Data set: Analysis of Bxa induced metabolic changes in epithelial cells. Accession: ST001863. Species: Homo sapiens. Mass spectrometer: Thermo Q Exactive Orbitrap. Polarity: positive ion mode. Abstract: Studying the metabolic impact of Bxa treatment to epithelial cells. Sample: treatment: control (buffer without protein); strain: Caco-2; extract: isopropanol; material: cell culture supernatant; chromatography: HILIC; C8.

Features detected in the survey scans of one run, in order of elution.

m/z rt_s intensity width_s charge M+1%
203.081 829 1.3e5 9 - -
214.095 830 1.7e4 17 - -
214.084 831 1.8e4 3 - -
203.081 832 1.2e5 2 - -
158.027 832 1.8e5 2 - -
125.986 832 1.6e5 2 - -
203.081 833 1.3e5 2 - -
162.076 834 6.0e4 7 - -
203.081 835 1.3e5 3 - -
74.096 835 8.6e4 3 - -
432.281 835 2.1e4 317 - -
125.986 837 1.7e5 6 - -
214.096 837 1.9e4 12 - -
74.096 839 8.0e4 6 - -
214.084 839 1.7e4 6 - -
158.027 840 1.9e5 9 - -
125.986 841 1.7e5 3 - -
123.055 841 2.7e4 274 - -
162.076 842 6.3e4 5 - -
159.969 842 5.4e4 136 - -
162.076 843 6.8e4 10 - -
163.133 843 1.9e5 14 - -
203.081 843 1.3e5 6 - -
158.027 844 1.9e5 3 - -
144.982 844 7.9e4 134 - -
158.027 847 1.8e5 9 - -
74.096 847 8.9e4 28 - -
182.985 847 8.5e4 30 - -
203.081 850 1.2e5 7 - -
214.083 850 1.8e4 11 - -
194.154 851 4.2e4 363 - -
113.964 852 5.9e4 24 - -
162.076 852 6.8e4 8 - -
125.986 853 1.7e5 2 - -
125.986 855 1.7e5 2 - -
203.081 856 1.3e5 1 - -
203.081 857 1.3e5 7 - -
158.027 858 1.9e5 23 - -
125.986 859 1.7e5 4 - -
125.986 861 1.7e5 7 - -
162.076 861 6.3e4 6 - -
214.096 863 1.8e4 12 - -
203.081 863 1.3e5 2 - -
146.081 864 5.7e4 72 - -
214.083 864 1.8e4 14 - -
163.133 865 1.9e5 13 - -
203.081 865 1.3e5 3 - -
182.985 867 8.1e4 2 - -
203.081 869 1.2e5 2 - -
84.960 869 5.3e4 64 - -
214.096 869 1.8e4 7 - -
118.065 871 5.6e4 20 - -
182.985 871 8.3e4 8 - -
203.085 873 1.5e5 1 1 18
189.070 873 8.5e4 1 - -
204.093 873 5.5e4 1 - -
215.073 873 4.3e4 1 - -
173.453 873 2.1e4 2 - -
214.065 873 1.8e4 3 - -
203.081 876 1.3e5 1 - -
203.081 877 1.3e5 3 - -
113.964 877 6.0e4 10 - -
182.985 878 8.3e4 7 1 7
214.084 878 1.8e4 6 - -
300.202 880 2.2e4 268 - -
158.027 881 1.9e5 14 - -
118.065 881 5.1e4 2 - -
113.964 882 5.9e4 2 - -
159.969 883 5.6e4 48 - -
74.096 884 8.5e4 15 - -
170.081 884 5.1e4 18 - -
388.254 884 2.3e4 279 - -
203.081 884 1.3e5 6 - -
182.985 885 8.3e4 3 - -
74.096 885 7.8e4 3 - -
125.986 886 1.9e5 11 - -
203.081 887 1.3e5 9 - -
146.980 887 4.1e4 315 - -
214.084 887 1.7e4 11 - -
366.865 888 2.2e4 240 - -
74.096 888 8.6e4 12 - -
182.985 890 8.9e4 6 1 5
304.894 893 2.9e4 204 - -
214.096 894 1.7e4 6 - -
203.081 894 1.3e5 2 - -
128.071 895 5.4e4 105 - -
125.986 896 1.6e5 7 - -
203.081 897 1.3e5 2 - -
182.985 897 8.1e4 3 - -
170.081 898 5.3e4 63 - -
163.133 898 1.9e5 6 - -
125.986 898 1.6e5 2 - -
215.089 898 1.8e4 78 - -
214.083 899 1.8e4 7 - -
125.986 901 1.6e5 1 - -
214.095 901 1.8e4 9 - -
158.027 901 2.0e5 40 - -
203.081 903 1.4e5 2 - -
125.986 903 1.6e5 4 - -
214.083 904 1.8e4 3 - -
203.081 905 1.2e5 2 - -
182.985 905 8.7e4 7 1 5
159.969 906 5.2e4 9 - -
203.081 908 1.3e5 3 - -
187.999 908 2.4e4 113 - -
214.083 909 1.8e4 7 - -
125.986 909 1.8e5 7 - -
203.081 911 1.3e5 4 - -
182.985 912 8.9e4 23 - -
203.081 914 1.3e5 4 - -
214.096 916 1.7e4 7 - -
74.096 919 9.2e4 27 1 6
144.982 919 7.8e4 49 - -
125.986 920 1.7e5 9 - -
162.076 921 6.5e4 22 - -
151.096 922 2.1e4 260 - -
84.960 925 5.4e4 38 - -
214.096 927 1.8e4 7 - -
203.081 931 1.3e5 10 - -
214.096 934 1.7e4 5 - -
125.986 935 1.8e5 10 - -
344.228 935 2.6e4 271 - -
399.251 935 3.9e4 362 - -
125.986 937 1.6e5 2 - -
132.102 937 9.9e4 24 - -
182.985 938 9.0e4 17 - -
203.081 939 1.2e5 3 - -
159.969 939 5.8e4 43 - -
125.986 942 1.6e5 6 - -
74.096 944 8.0e4 6 - -
125.986 945 1.6e5 2 - -
203.081 945 1.4e5 2 - -
100.112 945 2.3e4 318 - -
214.096 945 1.9e4 6 - -
158.027 946 1.8e5 18 - -
298.878 946 2.8e4 238 - -
203.081 946 1.3e5 1 - -
74.096 946 7.2e4 2 - -
182.985 947 8.3e4 3 - -
125.986 948 1.7e5 3 - -
113.964 948 6.5e4 72 - -
239.149 948 4.0e4 317 - -
74.096 949 7.8e4 7 - -
203.081 950 1.3e5 5 - -
214.096 950 1.8e4 6 - -
128.071 950 4.7e4 27 - -
182.985 952 8.3e4 6 - -
144.982 952 7.7e4 7 - -
125.986 952 1.7e5 5 - -
271.917 953 2.3e4 238 - -
163.133 957 1.3e5 1 - -
196.170 957 1.4e5 3 - -
196.170 958 1.4e5 1 - -
141.001 959 1.1e5 4 - -
